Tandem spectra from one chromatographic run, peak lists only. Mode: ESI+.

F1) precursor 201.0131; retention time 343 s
strong (>30%): 136.932
medium (5-30%): 168.955 80.950 201.014 168.983 185.017 120.003
weak (<5%): 84.960 142.159 111.083

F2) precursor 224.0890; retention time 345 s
strong (>30%): 224.089
medium (5-30%): 179.031 162.005
weak (<5%): 206.886 190.906 196.910 192.941 205.991 214.916 192.041 80.949

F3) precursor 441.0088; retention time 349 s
strong (>30%): 262.983 173.955 88.021
medium (5-30%): 173.989 372.848 104.106 203.007 378.096 201.011 313.887 351.835 327.064 344.846 386.839 437.237 189.986 324.928 320.772 242.167 220.915 263.113
weak (<5%): 228.085

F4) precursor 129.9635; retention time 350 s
strong (>30%): 129.965 84.961 86.013 106.990 88.021
medium (5-30%): 72.941 102.012 56.941 101.954 84.988 107.008
weak (<5%): 74.928

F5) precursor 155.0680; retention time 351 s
strong (>30%): 95.009 90.903 92.993
medium (5-30%): 136.931 90.980 84.960 76.998 74.932 123.001 122.950 104.956 58.953 75.002 118.919 118.931 136.898 122.968 124.964 106.951
weak (<5%): 134.893 60.987 100.955

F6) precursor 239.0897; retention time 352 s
strong (>30%): 84.961 143.041
medium (5-30%): 125.018 239.086 179.022 188.939 166.919 171.032 203.009 206.884 220.997 220.971 144.967 203.070 78.921 220.884 174.929 143.001 161.020 206.959 202.916 175.039

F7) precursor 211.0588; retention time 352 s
strong (>30%): 84.960 211.056
medium (5-30%): 56.965 80.949 154.940 132.970 178.882 192.930 131.947 167.036 134.970 55.051 162.020 193.034 88.953
weak (<5%): 192.951 174.878

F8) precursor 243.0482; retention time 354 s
strong (>30%): 84.960 134.943 192.937 224.943 224.909 243.045 206.984 100.110 178.866
medium (5-30%): 76.927 195.008 187.897 183.911 167.082 178.882 178.976 122.994 147.985 169.014 206.909 176.962 57.069

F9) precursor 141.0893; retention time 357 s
strong (>30%): 76.927 84.957
medium (5-30%): 68.998 109.022 89.018 79.014 98.025 76.947
weak (<5%): 79.035

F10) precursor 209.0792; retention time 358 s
strong (>30%): 209.079
medium (5-30%): 84.959 162.896 130.965 148.113 190.940 156.957 190.965 190.854 128.942 130.921 144.986 121.062 115.983 152.988
weak (<5%): 190.900 191.010 172.932 194.964 177.041 88.951 162.922

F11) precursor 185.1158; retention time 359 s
strong (>30%): 136.985 185.114 166.997
medium (5-30%): 152.980 122.969 120.953 93.068 120.925 106.973 121.006 156.891 74.932 166.939 105.011 152.901 134.974 124.973 125.010 166.959 51.938 97.067
weak (<5%): 110.961

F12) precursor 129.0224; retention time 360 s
strong (>30%): 97.005 56.942 79.014
medium (5-30%): 68.981 83.009 84.960 82.963 100.931 115.014 109.022 67.052 124.948 81.019 56.966 55.005 59.006 96.892 75.003 111.077 55.053 76.998
weak (<5%): 85.011

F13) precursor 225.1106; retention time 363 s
strong (>30%): 84.960 225.109 192.937
medium (5-30%): 163.893 118.920 151.014 181.083 58.961 130.969 192.991 170.935 56.049 174.926 178.902 156.958 153.022 207.099 178.946 99.922 159.927 164.099 192.908

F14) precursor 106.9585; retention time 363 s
strong (>30%): 106.958 74.931 77.018 89.018 88.953 75.002 97.960
medium (5-30%): 59.006 69.068 93.013 84.957

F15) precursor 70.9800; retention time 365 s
strong (>30%): 70.981
weak (<5%): 69.062

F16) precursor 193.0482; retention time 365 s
strong (>30%): 84.960 174.979 160.985 142.948 116.965 112.939 174.876 128.945 131.007
medium (5-30%): 146.913 157.140 103.013 172.931 132.990 175.021
weak (<5%): 84.982

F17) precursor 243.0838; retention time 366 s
strong (>30%): 243.083 84.960 71.060 212.941
medium (5-30%): 178.887 178.929 86.095 196.916 113.026 221.125 137.056 180.989 225.062 192.962 129.014 206.919 195.008 85.027 236.104 162.892 139.003
weak (<5%): 183.077

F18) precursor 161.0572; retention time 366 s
strong (>30%): 161.059
medium (5-30%): 129.002 129.014 114.991 129.030 128.955 84.960 129.959 85.013 144.922 143.963 146.919
weak (<5%): 141.004 132.902 116.965 81.046 143.988 129.075 132.932

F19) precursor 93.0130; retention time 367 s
strong (>30%): 93.013
medium (5-30%): 77.015 60.950 75.001 91.000 61.030 74.931
weak (<5%): 84.961 63.000 84.976

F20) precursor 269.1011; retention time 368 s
strong (>30%): 269.101 211.096 218.936 204.891 236.946
medium (5-30%): 250.908 204.949 128.922 222.914 225.077 103.014 88.023 182.933 200.917 236.923 190.988 194.935 136.926 251.087 207.104 181.081 211.031

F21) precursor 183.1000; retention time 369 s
strong (>30%): 136.932
medium (5-30%): 68.982 118.922 133.024 139.930 139.058 69.068 104.929 150.933 165.017 84.960 135.028 126.969 102.969 125.107 106.986
weak (<5%): 164.919 116.931 60.984 164.972 121.048 154.901

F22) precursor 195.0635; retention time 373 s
strong (>30%): 84.960
medium (5-30%): 132.934 176.986 163.015 148.961 147.019 130.946 137.105 195.061 116.975 160.933 144.908 60.949 138.963 134.093 157.020 76.927
weak (<5%): 91.956 86.938 133.006 139.006 174.879

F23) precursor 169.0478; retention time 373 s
strong (>30%): 136.931
medium (5-30%): 108.970 118.919 68.984 115.920 119.010 160.936 84.956 103.015 88.997 123.079
weak (<5%): 56.963 81.068 60.936 88.932 119.068

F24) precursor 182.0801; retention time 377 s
strong (>30%): 182.078
medium (5-30%): 136.930 166.025 164.056 136.073 84.961
weak (<5%): 151.920 164.020 150.036 163.928 85.962 132.901 166.063

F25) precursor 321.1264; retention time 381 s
strong (>30%): 233.070 321.128 277.099 189.044 303.142
medium (5-30%): 245.870 284.877 203.058 302.994 169.001 252.887 145.013 260.223 267.917 302.805 293.875 171.031 270.907 259.081 242.107 220.884 265.054

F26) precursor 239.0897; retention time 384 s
strong (>30%): 84.960 179.071 206.885 174.955 176.908 174.930 231.044 109.036 130.936 132.882
medium (5-30%): 220.902 118.918 197.898 206.950 123.044 144.076 207.833 165.925 160.936 228.247 178.888 88.949

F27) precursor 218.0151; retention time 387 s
strong (>30%): 174.024 144.997 167.994 67.981 190.122 120.876
medium (5-30%): 173.110 181.976 56.965 199.926 144.011 182.093 172.034 147.011 87.044 156.012 174.102
weak (<5%): 175.012 160.112 168.035

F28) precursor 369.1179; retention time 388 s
strong (>30%): 369.121 269.843 293.184 272.856 144.080 300.840 244.936 289.866 294.847
medium (5-30%): 164.087 282.869 318.891 351.104 207.096 147.008 292.980 306.932 344.978 337.028 337.936 207.029 348.838

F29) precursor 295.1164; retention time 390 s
strong (>30%): 295.117 207.100
medium (5-30%): 162.040 84.960 244.967 242.899 136.076 229.083 222.903 136.930 182.939 244.932 226.901 180.876 206.905 263.858 150.090 169.104 88.022 230.954 196.913 258.891

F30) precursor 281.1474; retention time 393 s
strong (>30%): 281.147 216.941 230.957 212.947
medium (5-30%): 198.931 167.938 195.869 235.141 244.974 85.046 126.972 155.011 166.916 218.017 262.983 216.890 213.867 110.037 199.930 244.937 224.988 139.042

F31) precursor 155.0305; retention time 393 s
strong (>30%): 123.004 155.031
medium (5-30%): 122.929 95.008 145.965 136.932 131.954
weak (<5%): 106.952 127.036 92.988 146.020 137.029

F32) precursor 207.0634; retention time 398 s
strong (>30%): 84.960 174.971 156.959 107.049 88.952 142.933 198.852
medium (5-30%): 144.959 74.933 156.976 174.943 196.937 170.936 118.918 170.966 138.971 68.983 190.847 129.961 128.985 166.898 170.994

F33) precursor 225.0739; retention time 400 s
strong (>30%): 160.937 146.932 144.911 84.961 97.063 225.073 196.994 172.932 163.072 174.963 178.948 58.959 112.963 207.097 178.932 130.946 84.044 162.970 193.029 192.938 131.949
medium (5-30%): 110.973

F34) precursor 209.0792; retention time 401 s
strong (>30%): 170.937 84.961 144.912 190.944 128.989 149.002 120.079 146.957 135.091 172.933 172.957 157.954 190.968 169.084 130.986 162.939
medium (5-30%): 163.060 128.941 180.918 164.943 209.080 99.042

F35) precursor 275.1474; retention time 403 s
strong (>30%): 275.146
medium (5-30%): 183.065 224.973 206.922 256.951 211.084 135.002 155.043 84.960 206.896 224.909 95.088 242.944 229.093 214.920 99.045 121.051 204.909
weak (<5%): 190.852 132.934 141.088 183.088

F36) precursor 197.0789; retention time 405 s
strong (>30%): 146.967 178.948 197.083 88.980 147.006 178.978 164.941 116.995 134.094 151.038 122.941 147.041 84.959 136.926 174.966
medium (5-30%): 146.936 130.955 160.939 179.024 83.023 147.016 164.909

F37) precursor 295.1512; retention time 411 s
strong (>30%): 162.041
medium (5-30%): 201.890 88.021 175.914 243.970 212.946 182.896 244.976 204.990 174.146 230.875 240.979
weak (<5%): 214.923 134.929 230.954 120.078 86.094 198.925 194.877 196.950 248.964 259.910

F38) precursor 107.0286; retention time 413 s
strong (>30%): 107.028
medium (5-30%): 77.016 74.931 88.951
weak (<5%): 75.002 93.011 59.007 89.014 98.035

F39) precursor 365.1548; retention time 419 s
strong (>30%): 365.156 233.072
medium (5-30%): 277.096 333.150 321.123 189.047 87.055 207.085 248.827 315.841 310.833 259.083 240.984 275.081 310.868 303.112 344.860 268.918
weak (<5%): 84.957 284.888 215.010 196.852

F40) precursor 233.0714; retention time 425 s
strong (>30%): 187.064 129.023 70.980 96.997
medium (5-30%): 206.915 125.027 183.025 174.893 136.931 182.924 159.919 111.987 212.851 155.041 143.041 173.037 85.962 67.055 196.895 155.025 150.957 56.965

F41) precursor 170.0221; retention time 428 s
strong (>30%): 170.023
medium (5-30%): 152.034 149.118 136.960 136.932 60.987 153.903 99.000 142.974
weak (<5%): 73.064 152.900 98.973 136.983 137.973

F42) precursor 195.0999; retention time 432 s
strong (>30%): 84.960
medium (5-30%): 147.021 130.947 138.065 174.982 146.948 132.997 80.949 148.956 158.976 160.915 100.933 177.034 163.016 167.074 57.035 137.056
weak (<5%): 154.970 88.954 114.968 162.903

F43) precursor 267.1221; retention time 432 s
strong (>30%): 209.080 267.121 179.105 249.114 164.093
medium (5-30%): 193.137 190.943 112.983 230.958 194.137 216.938 193.081 139.085 221.015 168.981 212.947 118.917 202.932 198.930 161.028 222.151 123.079

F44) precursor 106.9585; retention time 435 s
strong (>30%): 75.003 74.932 59.008 89.019 77.019
medium (5-30%): 88.953 62.983 79.053 69.955
weak (<5%): 58.968 78.952 91.001 103.012

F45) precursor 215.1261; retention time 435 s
strong (>30%): 215.125 84.960 136.932 140.918
medium (5-30%): 183.032 164.961 196.990 161.879 168.961 170.928 182.966 151.911 165.023 104.957 108.959 182.937 118.921 135.063 153.021 113.093 95.018 109.067

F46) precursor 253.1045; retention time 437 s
strong (>30%): 253.108 84.960 184.831
medium (5-30%): 174.951 216.940 234.909 188.974 188.908 170.936 224.996 216.880 157.072 83.012 202.960 192.942 191.105 159.084 234.953 177.091 99.080 208.953 193.110

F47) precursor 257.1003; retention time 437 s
strong (>30%): 257.100 86.955 147.116 210.950
medium (5-30%): 154.955 192.961 206.914 123.079 206.977 188.934 206.888 220.944 84.960 211.926 188.905 180.014 195.055 192.887 88.953 121.062 162.937
weak (<5%): 129.056

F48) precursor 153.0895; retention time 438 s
strong (>30%): 121.005 88.953 122.970 135.022 90.993 122.984
medium (5-30%): 120.952 63.004 84.960 102.944 74.929 124.992 111.044 120.972 72.985 123.005 81.000 107.027 125.023 70.981 93.012 118.917

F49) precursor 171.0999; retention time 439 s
strong (>30%): 122.968 120.953 152.978 134.978 171.100 104.959 138.965 121.005 106.962
medium (5-30%): 74.932 139.019 92.946 105.009 123.109 59.016 135.000 138.987 60.987 138.907
weak (<5%): 120.982 123.843

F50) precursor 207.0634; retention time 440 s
strong (>30%): 174.964 84.960 83.010 144.943 156.977 188.903 128.984 124.996 188.878 100.989 178.955 142.955 84.081 132.885
medium (5-30%): 146.073 137.937 158.999 157.002 207.066 188.946 126.944 139.980

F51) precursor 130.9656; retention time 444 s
strong (>30%): 84.960 130.964
medium (5-30%): 86.972 102.947 116.040 75.003 102.995

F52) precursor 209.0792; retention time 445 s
strong (>30%): 209.079 84.960 158.978
medium (5-30%): 176.911 99.042 132.979 177.004 190.942 144.941 172.936 64.967 191.009 173.957 102.962 176.953 147.019 177.030 116.995 158.958 130.955 61.084 190.959

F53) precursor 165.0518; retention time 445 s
strong (>30%): 132.959 132.901 165.050 132.889
medium (5-30%): 133.033 130.018 116.961 117.030 88.966 123.906 123.120 147.039 147.941 148.958 146.956 130.935
weak (<5%): 101.009 103.016 87.024 146.940 118.993

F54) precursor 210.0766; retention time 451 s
strong (>30%): 210.076
medium (5-30%): 179.915 173.954
weak (<5%): 191.963 178.881

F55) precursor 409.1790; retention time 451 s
strong (>30%): 409.181
medium (5-30%): 277.094 233.070 365.149 321.136 364.191 312.903 121.060 321.374 377.171 126.968 274.996 222.002
weak (<5%): 344.888 259.118 365.430 243.119 281.140 307.782 259.081 215.057 359.037

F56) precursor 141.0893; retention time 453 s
strong (>30%): 141.089
medium (5-30%): 108.953 109.023 111.030
weak (<5%): 80.944 61.028 76.930 132.071 96.995

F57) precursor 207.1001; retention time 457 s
strong (>30%): 207.100
medium (5-30%): 175.027 165.928 133.913 174.987 188.995 198.076 68.982 168.960 175.958 126.969
weak (<5%): 131.002 174.962 188.960 174.924 84.959 74.901 136.175 165.965 130.165

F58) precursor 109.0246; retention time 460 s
strong (>30%): 109.025
medium (5-30%): 76.928 79.014 90.979 107.010 95.010 92.986
weak (<5%): 58.006 88.968 77.052

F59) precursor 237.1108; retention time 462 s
strong (>30%): 237.109
medium (5-30%): 204.889 205.013 191.020 204.959 192.942 218.912 219.050 84.959 218.963 192.138 177.091 191.036 219.939
weak (<5%): 216.868 227.934 172.931 222.223 205.058 191.083

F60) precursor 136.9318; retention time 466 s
strong (>30%): 136.932
medium (5-30%): 119.009 105.008 120.949 109.100 104.934 92.964 105.994
weak (<5%): 103.006 90.948 60.937 121.013 116.987 118.986

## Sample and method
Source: Mus musculus
MS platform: 6545 Q-TOF LC/MS
Extract: chloroform-methanol-water (1:3:1)
Treatment: ARDS, sham treatment
Latitude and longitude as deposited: 40.00 N, 83.02 W
Health: ARDS
Material: bronchoalveolar lavage fluid
Project: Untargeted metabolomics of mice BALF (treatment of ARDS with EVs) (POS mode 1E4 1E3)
